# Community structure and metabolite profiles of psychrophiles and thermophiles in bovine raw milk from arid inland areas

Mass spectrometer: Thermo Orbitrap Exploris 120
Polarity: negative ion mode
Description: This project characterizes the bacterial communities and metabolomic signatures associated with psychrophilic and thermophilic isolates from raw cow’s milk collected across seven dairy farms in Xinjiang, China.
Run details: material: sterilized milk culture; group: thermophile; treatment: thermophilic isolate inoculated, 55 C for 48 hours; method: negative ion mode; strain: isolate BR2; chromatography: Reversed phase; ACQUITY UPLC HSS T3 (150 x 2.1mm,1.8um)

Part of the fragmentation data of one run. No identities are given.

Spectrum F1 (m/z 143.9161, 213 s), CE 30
99.9262 → 999; 100.9265 → 28; 100.9343 → 12; 143.9161 → 272

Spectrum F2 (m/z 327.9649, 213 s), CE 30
77.8379 → 361; 78.7995 → 278; 134.0253 → 999; 169.5722 → 358; 259.9340 → 308; 273.8550 → 321; 306.4093 → 295

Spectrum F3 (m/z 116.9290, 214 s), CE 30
73.0297 → 14; 99.9261 → 19; 116.9290 → 999

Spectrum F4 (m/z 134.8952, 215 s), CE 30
92.0259 → 10; 117.9106 → 8; 134.8952 → 999

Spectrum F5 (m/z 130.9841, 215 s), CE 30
42.7196 → 294; 60.6785 → 268; 73.0299 → 383; 102.9892 → 999

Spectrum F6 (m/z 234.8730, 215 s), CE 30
65.5653 → 232; 67.1742 → 238; 98.9055 → 229; 168.7215 → 242; 210.2702 → 227; 234.8744 → 999

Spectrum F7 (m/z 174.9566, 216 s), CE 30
44.9984 → 189; 112.0488 → 20; 118.9667 → 80; 130.0596 → 25; 146.9617 → 999; 174.9568 → 81

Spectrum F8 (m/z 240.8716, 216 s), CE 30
70.3611 → 164; 71.5070 → 162; 85.1356 → 147; 108.8073 → 166; 127.4947 → 162; 240.8714 → 999

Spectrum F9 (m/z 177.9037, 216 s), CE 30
110.5875 → 506; 177.9035 → 999

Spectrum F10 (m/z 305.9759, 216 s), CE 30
51.8392 → 180; 59.7096 → 202; 63.8464 → 213; 72.2383 → 190; 82.0293 → 200; 168.4829 → 253; 184.0194 → 220; 226.0183 → 999

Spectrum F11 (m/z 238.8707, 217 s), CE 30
59.5816 → 284; 99.4113 → 294; 195.1395 → 412; 238.8711 → 999

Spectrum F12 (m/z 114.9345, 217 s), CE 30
43.4933 → 89; 44.9984 → 119; 45.8977 → 94; 47.3302 → 87; 48.5804 → 79; 65.4548 → 87; 88.1568 → 88; 106.4539 → 92; 114.9345 → 999

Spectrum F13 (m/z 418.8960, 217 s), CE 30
56.9052 → 420; 119.2863 → 471; 136.7661 → 378; 174.9574 → 999

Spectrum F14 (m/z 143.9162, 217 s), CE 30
99.0818 → 10; 99.9262 → 999; 100.0774 → 10; 100.9262 → 36; 100.9339 → 10; 143.9161 → 296

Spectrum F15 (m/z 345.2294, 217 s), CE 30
51.7247 → 256; 78.7525 → 251; 102.6139 → 244; 113.7502 → 248; 157.1459 → 277; 307.6946 → 298; 345.2305 → 999

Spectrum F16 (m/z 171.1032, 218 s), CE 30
40.9588 → 380; 42.6236 → 459; 43.1879 → 409; 48.5707 → 446; 76.3696 → 432; 104.2533 → 427; 127.1138 → 525; 171.1036 → 999

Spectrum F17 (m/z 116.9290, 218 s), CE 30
73.0298 → 15; 99.9261 → 21; 116.9290 → 999

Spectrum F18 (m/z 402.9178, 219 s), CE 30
158.9791 → 758; 174.9563 → 999; 221.5343 → 580; 281.2213 → 503

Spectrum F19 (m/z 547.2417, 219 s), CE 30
74.9102 → 313; 104.9413 → 324; 113.0245 → 377; 380.6901 → 335; 393.8148 → 312; 547.2455 → 999

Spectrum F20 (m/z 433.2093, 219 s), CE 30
77.8847 → 775; 164.1884 → 828; 202.7675 → 999; 244.1497 → 879; 314.3466 → 932

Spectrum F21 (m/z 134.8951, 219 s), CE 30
91.9659 → 8; 92.0258 → 7; 134.8952 → 999

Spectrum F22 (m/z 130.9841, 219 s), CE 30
58.9944 → 361; 102.9893 → 999; 124.0488 → 300

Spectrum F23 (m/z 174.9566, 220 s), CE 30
44.9984 → 199; 112.0489 → 26; 118.9666 → 85; 130.0595 → 26; 146.9617 → 999; 174.9568 → 73

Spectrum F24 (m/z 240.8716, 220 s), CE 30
95.0088 → 211; 129.9723 → 219; 178.8980 → 239; 240.8723 → 999

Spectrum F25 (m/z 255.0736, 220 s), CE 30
51.1024 → 814; 51.5205 → 968; 62.6325 → 999; 77.3602 → 936; 87.7092 → 911; 88.6659 → 869; 112.5655 → 817; 135.4094 → 932; 135.8715 → 840

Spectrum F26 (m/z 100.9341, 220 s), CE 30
57.0348 → 257; 59.0140 → 281; 73.0298 → 908; 100.9341 → 999

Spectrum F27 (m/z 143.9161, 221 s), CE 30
99.9262 → 999; 100.0768 → 15; 100.9263 → 37; 143.9162 → 293

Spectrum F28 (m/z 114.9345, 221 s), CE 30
44.9984 → 102; 57.0480 → 97; 102.9892 → 181; 114.9347 → 999

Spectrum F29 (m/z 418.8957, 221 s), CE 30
92.6102 → 404; 121.7945 → 355; 134.2500 → 354; 154.6256 → 388; 157.7647 → 361; 174.9572 → 999; 180.6470 → 327; 256.0996 → 955; 321.8413 → 364

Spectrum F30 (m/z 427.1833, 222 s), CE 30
57.2974 → 812; 82.9630 → 786; 83.0863 → 999; 160.2487 → 829

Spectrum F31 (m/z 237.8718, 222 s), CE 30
52.9487 → 323; 62.9667 → 313; 81.1060 → 347; 110.0146 → 338; 237.8724 → 999

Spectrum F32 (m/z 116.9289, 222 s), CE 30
73.0298 → 15; 99.9261 → 22; 116.9290 → 999

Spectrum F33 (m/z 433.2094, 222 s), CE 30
79.0013 → 765; 185.3637 → 855; 244.4225 → 822; 390.5759 → 999

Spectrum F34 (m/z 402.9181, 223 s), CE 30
56.8530 → 441; 89.6194 → 306; 158.9787 → 651; 159.9783 → 310; 174.9566 → 999

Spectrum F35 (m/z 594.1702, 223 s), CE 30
83.0048 → 300; 164.0360 → 999; 194.0473 → 684; 204.1580 → 286; 261.2163 → 291; 446.4855 → 320; 565.8994 → 315

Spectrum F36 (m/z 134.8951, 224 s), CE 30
56.9461 → 6; 92.0259 → 12; 134.8952 → 999

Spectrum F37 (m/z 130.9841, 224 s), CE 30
68.9986 → 362; 74.9941 → 467; 102.9895 → 999; 128.9339 → 388

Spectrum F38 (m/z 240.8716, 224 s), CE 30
50.9983 → 189; 139.0148 → 191; 186.0547 → 188; 240.8717 → 999

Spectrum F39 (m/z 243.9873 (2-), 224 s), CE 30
53.9537 → 277; 61.2803 → 250; 79.9575 → 308; 97.7512 → 259; 116.7522 → 299; 127.1117 → 239; 196.4978 → 999; 204.0090 → 437; 285.1624 → 325; 328.0589 → 284; 344.5081 → 256

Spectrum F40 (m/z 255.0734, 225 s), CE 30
66.8241 → 725; 68.9345 → 999; 223.6151 → 817

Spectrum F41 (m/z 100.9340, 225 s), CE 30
41.0039 → 124; 57.0350 → 150; 59.0142 → 369; 73.0298 → 974; 100.9338 → 999

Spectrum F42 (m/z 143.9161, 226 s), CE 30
99.9262 → 999; 100.0775 → 15; 100.9263 → 27; 100.9340 → 10; 143.9162 → 289

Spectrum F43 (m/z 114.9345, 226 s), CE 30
58.0508 → 66; 71.0138 → 79; 102.9893 → 126; 114.9345 → 999

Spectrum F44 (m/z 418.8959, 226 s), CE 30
69.4875 → 277; 71.2015 → 266; 86.8261 → 326; 87.6228 → 264; 116.4376 → 294; 174.9574 → 999

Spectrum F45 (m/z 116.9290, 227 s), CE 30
73.0298 → 14; 99.9262 → 19; 116.9290 → 999

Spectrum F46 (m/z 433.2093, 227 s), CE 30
57.9897 → 947; 82.1409 → 999; 88.6196 → 885; 98.9034 → 939; 142.9346 → 905

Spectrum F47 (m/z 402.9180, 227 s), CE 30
60.8199 → 388; 87.1412 → 387; 142.0123 → 375; 152.2946 → 356; 158.9786 → 548; 165.4359 → 414; 174.9571 → 999; 199.4920 → 387

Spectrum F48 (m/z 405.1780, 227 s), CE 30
50.9470 → 666; 53.4461 → 654; 57.0350 → 999; 262.6595 → 708

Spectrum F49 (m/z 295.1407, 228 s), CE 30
51.6484 → 816; 164.7622 → 999; 274.6144 → 915; 291.0439 → 846

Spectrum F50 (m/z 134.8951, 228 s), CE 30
92.0253 → 6; 94.9351 → 6; 134.8952 → 999

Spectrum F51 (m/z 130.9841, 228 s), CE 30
73.0297 → 355; 102.9894 → 999; 112.0208 → 363

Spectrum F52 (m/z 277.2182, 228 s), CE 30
80.3885 → 301; 277.2179 → 999

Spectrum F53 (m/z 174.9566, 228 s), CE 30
44.9984 → 205; 111.0452 → 10; 112.0490 → 28; 118.9667 → 80; 129.0565 → 13; 130.0232 → 13; 130.0596 → 39; 146.9617 → 999; 174.9565 → 67

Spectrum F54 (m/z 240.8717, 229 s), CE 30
55.2513 → 172; 87.4330 → 175; 169.6953 → 182; 240.8716 → 999

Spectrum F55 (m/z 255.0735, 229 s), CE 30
54.2093 → 816; 75.4683 → 806; 84.2870 → 807; 116.1060 → 999; 159.9034 → 800

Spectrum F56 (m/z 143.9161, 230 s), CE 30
99.9262 → 999; 100.9263 → 32; 100.9338 → 12; 143.9162 → 285

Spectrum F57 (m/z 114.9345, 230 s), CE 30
42.8283 → 59; 51.3938 → 73; 67.9639 → 68; 70.7463 → 69; 76.6099 → 55; 102.9895 → 101; 104.1924 → 69; 105.2437 → 62; 114.9345 → 999

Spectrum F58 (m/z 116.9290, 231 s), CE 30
73.0298 → 14; 99.9261 → 20; 116.9290 → 999

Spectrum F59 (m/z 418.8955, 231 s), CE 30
174.9571 → 999; 273.4772 → 353; 382.7155 → 320

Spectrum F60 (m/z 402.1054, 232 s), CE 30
73.9670 → 781; 138.9878 → 853; 144.1800 → 806; 174.9568 → 999

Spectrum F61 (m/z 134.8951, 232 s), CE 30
90.0097 → 6; 99.9256 → 6; 115.1289 → 6; 134.8952 → 999

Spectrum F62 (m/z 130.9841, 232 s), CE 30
72.0439 → 286; 73.0298 → 405; 102.9894 → 999

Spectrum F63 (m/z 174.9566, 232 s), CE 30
44.9984 → 222; 85.0301 → 13; 86.0331 → 10; 112.0490 → 28; 118.9667 → 81; 130.0234 → 13; 130.0599 → 38; 146.9618 → 999; 174.9566 → 75
